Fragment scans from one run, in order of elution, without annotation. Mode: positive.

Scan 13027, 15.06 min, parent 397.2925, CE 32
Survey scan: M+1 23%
80.948	1
95.016	1
239.038	2
257.048	6
275.059	2
313.112	3
331.124	2
341.104	2
369.180	2
383.106	1
384.142	1
387.185	3
397.292	100

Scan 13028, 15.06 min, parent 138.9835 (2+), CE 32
64.997	58
81.906	56
113.952	100
168.600	88

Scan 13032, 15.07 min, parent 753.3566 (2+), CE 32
279.807	8
291.804	8
302.798	8
397.902	12
408.738	7
437.917	7
439.913	59
440.916	10
453.928	8
552.849	8
596.900	8
598.892	100
599.110	9
599.894	33
600.893	13
612.885	8
711.828	13
757.868	9

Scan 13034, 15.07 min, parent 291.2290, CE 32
84.938	15
84.960	13
102.948	11
176.081	18
190.872	16
202.871	15
203.877	10
208.883	28
218.868	63
219.874	20
220.883	31
243.834	11
249.184	34
259.115	21
262.826	15
263.825	20
276.950	21
291.227	100

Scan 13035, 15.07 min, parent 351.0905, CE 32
80.948	9
201.867	13
202.874	70
203.877	10
218.868	76
219.870	12
220.883	66
230.867	10
234.896	9
258.863	14
272.983	11
274.977	10
286.935	13
304.942	66
319.212	21
322.957	100
337.214	18
351.090	65

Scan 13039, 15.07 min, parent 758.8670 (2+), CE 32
405.873	14
435.923	15
437.924	10
439.917	30
453.927	13
584.902	9
594.905	8
596.897	52
597.899	13
598.891	100
599.893	36
600.891	9
612.900	9
755.879	13
758.870	18
916.849	11
917.836	16
918.838	17

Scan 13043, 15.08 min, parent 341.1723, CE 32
57.069	3
71.085	4
73.881	3
80.947	4
217.034	3
302.809	3
309.174	4
341.171	100

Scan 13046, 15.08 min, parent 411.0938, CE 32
80.948	8
235.971	3
411.093	100

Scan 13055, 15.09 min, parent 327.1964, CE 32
80.948	19
82.945	4
98.984	100
109.026	21
139.072	4
159.008	6
174.992	29
233.036	5
251.000	6
298.946	4
312.891	5
313.206	8

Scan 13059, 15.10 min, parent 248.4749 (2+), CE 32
80.948	41
99.080	63
139.073	27
152.947	22
156.890	23
159.065	40
170.958	44
184.886	25
188.969	80
189.021	23
192.910	24
202.895	82
202.984	57
206.980	30
216.018	32
220.906	100
220.994	29
227.451	40

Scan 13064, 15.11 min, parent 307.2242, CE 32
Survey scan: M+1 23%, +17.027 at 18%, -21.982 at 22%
80.948	47
84.960	32
202.875	62
203.879	32
204.876	27
218.868	39
219.872	25
220.885	100
221.884	36
222.885	57
242.905	28
259.942	22
278.853	51
279.853	24

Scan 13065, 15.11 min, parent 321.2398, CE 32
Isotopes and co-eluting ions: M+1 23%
80.948	1
143.001	1
158.996	1
173.011	1
174.991	2
177.006	1
189.006	2
189.043	1
204.874	1
206.891	1
220.870	1
222.883	2
275.111	4
289.182	2
293.127	3
303.228	5
306.944	2
321.243	100

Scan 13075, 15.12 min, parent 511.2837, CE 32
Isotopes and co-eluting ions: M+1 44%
80.948	6
142.939	100
142.964	4
511.280	3

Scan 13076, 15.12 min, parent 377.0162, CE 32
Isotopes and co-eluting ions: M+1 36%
80.948	52
96.013	30
257.139	41
296.950	43
340.398	30
349.406	100
349.894	29

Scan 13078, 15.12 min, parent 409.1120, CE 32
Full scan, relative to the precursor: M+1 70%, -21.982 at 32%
80.948	46
129.037	31
190.036	58
257.138	56
286.045	100

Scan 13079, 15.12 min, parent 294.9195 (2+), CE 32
57.070	26
80.948	29
188.246	22
190.874	46
208.883	65
218.866	23
226.897	27
236.878	87
237.698	22
248.812	38
248.902	41
250.892	88
254.887	37
266.824	100
268.903	45
277.215	29
280.840	32
280.909	31

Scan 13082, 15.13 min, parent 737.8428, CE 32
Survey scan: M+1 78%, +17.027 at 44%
80.947	50
180.874	37
439.915	100

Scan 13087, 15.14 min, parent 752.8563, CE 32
80.948	57
191.174	46
434.714	45
439.922	100
598.892	68

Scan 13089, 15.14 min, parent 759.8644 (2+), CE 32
291.806	6
307.802	5
397.904	6
405.874	13
435.924	10
437.920	5
439.915	25
440.917	6
453.928	11
584.909	7
596.898	16
597.903	8
598.891	100
599.891	31
600.894	7
612.888	5
757.867	19
920.836	10

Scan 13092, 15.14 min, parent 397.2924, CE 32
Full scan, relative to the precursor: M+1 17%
80.947	2
95.016	1
155.033	1
397.294	100

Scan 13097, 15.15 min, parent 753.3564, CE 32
439.915	100
440.925	32
512.873	28
598.890	55

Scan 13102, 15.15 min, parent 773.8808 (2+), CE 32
405.876	11
435.927	13
437.921	10
439.917	49
584.906	22
594.894	13
596.887	27
597.897	14
598.891	100
599.890	32
612.893	14
743.883	12
753.897	9
757.871	42
758.861	18
771.871	16
916.844	35
917.842	18

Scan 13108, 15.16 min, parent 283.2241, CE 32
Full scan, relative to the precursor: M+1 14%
69.070	1
81.069	1
83.085	1
84.960	1
95.085	1
109.101	1
283.223	100

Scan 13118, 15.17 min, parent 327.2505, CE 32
80.948	5
82.945	2
98.984	27
138.163	1
174.993	8
251.002	1
292.964	1
299.888	1
313.209	2
327.252	100

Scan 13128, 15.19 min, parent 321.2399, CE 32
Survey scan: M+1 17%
80.948	46
204.873	56
205.881	36
206.891	42
218.872	39
220.868	58
222.885	100
236.901	34
277.098	30
289.179	59
303.226	42
306.940	77

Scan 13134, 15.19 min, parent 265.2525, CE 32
69.070	62
72.937	50
81.070	67
83.086	79
93.070	43
95.086	100
97.101	54
109.102	63
121.102	95
123.116	38
135.117	79
146.974	46
149.132	38
206.868	39
208.883	39
227.951	79
236.955	36
247.243	96

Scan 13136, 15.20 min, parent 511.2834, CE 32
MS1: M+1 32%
142.939	100
511.280	4

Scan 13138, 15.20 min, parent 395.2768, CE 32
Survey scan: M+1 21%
80.948	9
220.882	5
226.203	4
250.869	4
395.280	100

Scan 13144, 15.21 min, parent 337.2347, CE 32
67.935	14
80.948	13
189.007	15
190.872	13
201.866	21
202.874	59
203.879	21
208.882	21
218.868	100
219.873	19
220.885	66
234.900	11
258.864	12
290.968	52
308.894	18
308.977	44
319.196	28
322.929	14

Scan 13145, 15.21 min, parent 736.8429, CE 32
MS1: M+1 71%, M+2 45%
302.798	51
397.909	65
439.914	100
717.453	52

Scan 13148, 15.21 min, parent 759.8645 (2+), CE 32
291.805	6
397.904	5
405.874	11
423.883	5
435.921	11
439.915	25
440.915	5
453.929	12
538.870	5
584.904	7
596.897	16
597.898	8
598.891	100
599.893	30
600.895	6
757.867	18
920.839	11
921.838	5

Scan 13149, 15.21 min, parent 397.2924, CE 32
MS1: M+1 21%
63.898	1
77.005	1
80.948	3
82.944	1
85.101	1
95.016	2
302.789	2
385.025	1
397.295	100

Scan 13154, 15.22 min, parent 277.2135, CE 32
57.070	8
72.937	24
80.948	8
84.960	15
179.107	13
190.873	20
191.879	8
206.867	10
207.875	12
208.883	53
209.891	9
218.869	10
224.878	10
230.917	13
235.170	100
236.878	12
248.930	14
277.216	55

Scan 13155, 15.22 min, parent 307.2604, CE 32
80.005	21
80.948	67
81.070	23
109.102	27
202.874	67
204.874	45
218.869	79
220.882	100
221.881	35
222.882	66
265.179	26
278.851	57

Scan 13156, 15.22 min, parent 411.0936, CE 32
80.948	6
174.167	3
411.093	100

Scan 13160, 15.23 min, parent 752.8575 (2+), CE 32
291.804	10
295.800	8
307.799	7
397.908	8
405.873	12
435.919	12
437.915	10
439.916	54
440.921	10
453.926	11
584.876	12
596.894	15
597.886	7
598.893	100
599.885	28
711.822	13
757.853	8
814.762	15

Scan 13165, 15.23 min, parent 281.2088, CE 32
57.070	49
69.070	38
71.085	35
80.948	64
81.070	76
84.959	35
95.085	75
165.091	86
180.888	100
208.883	67
226.891	71

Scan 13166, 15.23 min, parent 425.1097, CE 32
80.949	10
262.013	6
281.137	32
309.123	6
365.194	98
410.249	7
423.251	8
425.105	100

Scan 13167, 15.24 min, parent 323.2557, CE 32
72.937	30
80.948	17
84.938	19
144.995	12
190.873	42
191.880	16
206.868	30
208.883	100
209.885	12
211.094	14
218.866	34
220.885	24
224.879	17
226.897	13
248.881	15
277.099	11
308.935	71
323.251	33

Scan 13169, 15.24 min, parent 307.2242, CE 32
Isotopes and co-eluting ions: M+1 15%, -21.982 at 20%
80.947	3
201.863	1
202.871	2
204.871	1
218.866	2
220.877	4
221.876	2
222.880	3
265.175	3
278.848	2
307.222	100

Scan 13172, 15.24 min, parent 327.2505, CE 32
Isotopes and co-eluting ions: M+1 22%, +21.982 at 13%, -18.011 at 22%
80.948	3
98.984	13
153.070	1
174.992	3
250.998	1
310.978	1
313.210	1
327.251	100

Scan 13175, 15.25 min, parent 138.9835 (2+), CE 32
56.984	100
61.848	80

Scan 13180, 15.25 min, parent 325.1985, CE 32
67.935	20
80.948	43
84.938	19
195.101	20
201.866	17
202.874	99
203.880	29
218.868	63
219.873	15
220.884	100
221.886	16
278.943	34
290.964	57
296.954	96
297.957	14
308.973	60
314.967	40
325.203	58

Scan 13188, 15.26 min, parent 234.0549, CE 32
55.935	13
72.937	15
80.948	15
84.960	13
90.948	13
99.045	15
121.101	10
132.958	11
142.980	12
145.050	100
156.042	10
158.974	13
173.973	12
174.052	28
191.979	12
202.047	36
206.926	12
219.981	11

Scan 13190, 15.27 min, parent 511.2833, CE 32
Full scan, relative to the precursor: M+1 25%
142.939	100

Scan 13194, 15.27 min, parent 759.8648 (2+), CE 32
291.805	6
307.803	5
405.874	12
435.922	11
437.919	5
439.916	26
440.920	5
453.929	11
538.866	6
584.902	6
596.897	16
597.902	8
598.891	100
599.892	32
600.888	6
612.893	5
757.866	18
920.838	11

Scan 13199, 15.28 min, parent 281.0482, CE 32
57.070	32
69.070	28
80.948	50
81.070	28
82.945	30
84.961	28
95.086	36
109.102	31
165.091	50
180.889	100
208.883	82
226.891	51
238.892	35
245.227	44
265.018	30
281.047	33

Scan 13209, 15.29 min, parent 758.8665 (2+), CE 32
291.807	8
405.874	14
435.923	12
437.921	14
439.915	27
453.929	13
584.906	9
594.899	8
596.896	55
597.898	14
598.891	100
599.893	37
600.897	9
755.872	13
758.863	18
916.845	11
917.847	16
918.837	15

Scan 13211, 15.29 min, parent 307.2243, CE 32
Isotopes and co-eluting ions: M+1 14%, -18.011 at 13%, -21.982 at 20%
54.900	2
67.934	3
80.947	4
84.959	2
186.001	2
202.871	5
203.877	2
204.869	3
205.879	2
218.867	4
220.874	7
221.875	3
222.879	6
260.834	3
265.174	4
278.846	5
292.964	2
307.220	100

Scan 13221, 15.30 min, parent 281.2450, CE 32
67.055	7
80.948	10
84.960	6
85.028	4
95.085	6
99.045	6
109.102	5
164.918	5
165.091	9
180.890	7
208.883	12
225.882	5
226.893	8
238.893	9
240.914	4
250.177	9
263.237	6
281.246	100

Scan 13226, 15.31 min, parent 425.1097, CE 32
80.948	10
281.137	20
365.194	72
423.249	14
425.105	100

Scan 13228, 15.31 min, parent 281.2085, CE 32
57.070	52
80.948	86
81.070	76
84.959	46
85.028	55
95.085	64
99.044	43
109.102	86
158.007	44
165.091	65
180.887	62
208.882	62
224.217	42
225.883	49
226.890	100
234.918	50
238.894	62

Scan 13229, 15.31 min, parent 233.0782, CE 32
56.965	6
84.960	23
99.080	13
100.991	8
136.923	7
154.934	8
155.038	27
172.944	8
173.049	84
183.035	8
186.959	9
187.001	7
189.017	9
191.059	18
201.045	100
205.009	15
219.028	20
219.061	9

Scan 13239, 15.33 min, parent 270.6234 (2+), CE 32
136.931	21
154.942	14
172.952	7
183.911	7
192.957	8
210.930	28
210.970	13
213.956	6
218.890	6
224.953	10
228.946	10
255.970	7
343.194	63
344.196	13
423.158	7
479.187	100
480.192	23
497.195	19

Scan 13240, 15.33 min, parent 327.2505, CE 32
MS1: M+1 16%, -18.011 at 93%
80.948	1
98.984	7
174.993	2
313.208	1
327.251	100

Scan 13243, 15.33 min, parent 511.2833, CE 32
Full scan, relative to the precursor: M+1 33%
142.939	100
479.186	3
511.285	4

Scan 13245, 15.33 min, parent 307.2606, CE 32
67.935	35
80.948	70
84.938	23
85.946	27
98.935	21
99.019	19
202.873	70
203.873	29
204.873	42
218.868	60
219.872	28
220.879	100
220.932	23
221.881	46
222.883	78
265.177	25
278.849	57
292.964	27

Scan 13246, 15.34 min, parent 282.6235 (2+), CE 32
69.070	7
81.070	10
83.086	9
89.059	10
95.085	14
135.118	9
136.930	18
154.942	13
192.957	9
210.967	12
250.179	57
251.178	7
300.061	9
367.194	61
368.199	17
503.023	8
503.188	100
504.186	23

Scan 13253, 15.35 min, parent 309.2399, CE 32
55.935	11
72.937	48
80.948	28
109.102	12
169.985	11
190.874	42
191.879	20
206.869	30
208.884	100
209.888	11
218.867	17
220.885	14
221.153	11
224.878	17
225.886	12
236.880	15
262.893	43
294.961	43

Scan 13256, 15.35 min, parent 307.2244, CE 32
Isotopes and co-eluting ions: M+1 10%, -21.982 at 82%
67.935	2
80.947	4
81.070	2
202.873	4
203.878	2
204.870	4
206.884	2
218.866	3
219.868	2
220.882	8
221.881	2
222.882	4
265.174	3
278.848	4
283.099	1
302.774	3
307.221	100

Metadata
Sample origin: Homo sapiens
Instrument: Thermo Q Exactive HF-X Orbitrap
This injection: material: seminal plasma; birth outcome: Not-live birth; clinical group: normal semen quality; chromatography: Reversed phase; Acquity UPLC HSS T3 C18 (100 x 2.1mm, 1.8um); seminal quality: NSQ
Dataset: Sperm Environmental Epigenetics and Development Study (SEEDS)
